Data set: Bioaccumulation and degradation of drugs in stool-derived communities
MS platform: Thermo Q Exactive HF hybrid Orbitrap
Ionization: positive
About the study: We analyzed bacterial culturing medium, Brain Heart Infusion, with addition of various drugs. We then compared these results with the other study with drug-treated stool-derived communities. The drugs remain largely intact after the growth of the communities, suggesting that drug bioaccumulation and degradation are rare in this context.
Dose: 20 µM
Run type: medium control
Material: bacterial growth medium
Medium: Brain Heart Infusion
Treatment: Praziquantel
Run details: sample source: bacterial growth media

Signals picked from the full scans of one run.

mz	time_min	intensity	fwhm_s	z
146.0601	0.42	7.9e5	1	-
243.1493	0.42	5.4e5	1	-
207.1857	0.42	2.9e6	1	-
231.0931	0.42	2.8e6	1	-
371.2438	0.42	2.6e6	2	-
78.5476	0.42	2.5e6	1	-
138.0914	0.42	2.2e6	2	-
227.1544	0.42	1.8e6	1	-
146.0965	0.42	1.6e6	1	-
109.0226	0.42	1.6e6	3	-
241.1699	0.42	1.5e6	1	-
151.0754	0.42	1.5e6	2	-
422.3477	0.42	1.5e6	1	-
130.1592	0.42	1.2e6	1	-
230.1176	0.42	1.1e6	2	-
330.2181	0.42	1.0e6	2	-
241.0973	0.42	1.0e6	1	-
251.1853	0.42	9.2e5	2	-
83.0868	0.42	8.7e5	1	-
215.1181	0.42	8.5e5	2	-
201.1024	0.42	8.3e5	2	-
444.2855	0.42	7.9e5	3	-
194.1177	0.42	7.9e5	3	-
148.0758	0.42	7.9e5	3	-
133.0649	0.42	7.3e5	3	-
242.2842	0.42	7.3e5	2	-
600.0722	0.42	7.1e5	1	-
267.1707	0.42	7.0e5	4	-
186.1489	0.42	5.9e5	3	-
343.2222	0.42	5.3e5	1	-
83.0852	0.42	4.9e5	1	-
80.0499	0.42	4.3e5	3	-
208.1333	0.42	3.8e5	1	-
305.8994	0.43	4.7e6	2	-
200.9958	0.43	3.4e6	12	-
181.1335	0.43	3.0e6	2	-
116.1436	0.43	2.9e6	2	-
227.1753	0.43	2.8e6	1	-
213.1598	0.43	2.8e6	1	-
111.0205	0.43	2.6e6	6	-
430.2005	0.43	2.6e6	1	-
261.1599	0.43	1.9e6	2	-
110.5221	0.43	1.8e6	1	-
274.2744	0.43	1.7e6	2	-
179.1180	0.43	1.7e6	2	-
95.0608	0.43	1.7e6	1	-
354.1116	0.43	1.6e6	2	-
368.1268	0.43	1.6e6	1	-
193.1338	0.43	1.5e6	2	-
393.1219	0.43	1.5e6	2	-
311.1758	0.43	1.4e6	2	-
102.0553	0.43	1.4e6	2	-
97.5147	0.43	1.4e6	1	-
453.3077	0.43	1.4e6	2	-
359.8191	0.43	1.3e6	1	-
170.1177	0.43	1.3e6	2	-
65.0061	0.43	1.3e6	2	-
329.1857	0.43	1.3e6	2	-
342.1813	0.43	1.2e6	2	-
102.0917	0.43	1.2e6	3	-
433.8195	0.43	1.2e6	1	-
356.2547	0.43	1.2e6	2	-
285.8934	0.43	1.1e6	2	-
184.1333	0.43	1.1e6	2	-
88.0761	0.43	1.1e6	5	-
182.1176	0.43	1.0e6	5	-
327.9187	0.43	9.9e5	2	-
140.0707	0.43	9.9e5	3	-
195.1493	0.43	9.8e5	3	-
166.1227	0.43	9.5e5	2	-
332.9109	0.43	9.4e5	2	-
418.2339	0.43	9.3e5	1	-
183.1493	0.43	9.0e5	3	-
246.8630	0.43	8.5e5	2	-
192.1020	0.43	8.4e5	9	-
219.1744	0.43	7.7e5	2	-
384.2135	0.43	7.7e5	1	-
219.1130	0.43	7.4e5	3	-
169.1336	0.43	7.3e5	1	-
350.0999	0.43	7.0e5	2	-
173.0922	0.43	7.0e5	1	-
364.7975	0.43	7.0e5	1	-
305.2183	0.43	6.6e5	3	-
317.2070	0.43	6.5e5	1	-
139.9987	0.43	6.1e5	1	-
160.0970	0.43	6.0e5	2	-
224.1282	0.43	5.9e5	8	-
130.0654	0.43	5.9e5	3	-
183.9816	0.43	5.8e5	3	-
221.1286	0.43	5.5e5	2	-
127.0391	0.43	5.0e5	1	-
186.0913	0.43	4.9e5	2	-
115.1232	0.43	4.7e5	3	-
124.0395	0.43	4.5e5	7	-
206.0812	0.43	4.4e5	4	-
252.1232	0.43	4.4e5	2	-
170.0635	0.43	3.6e5	3	-
120.0257	0.43	3.5e5	4	-
192.1383	0.43	3.4e5	9	-
386.0802	0.43	3.1e6	3	-
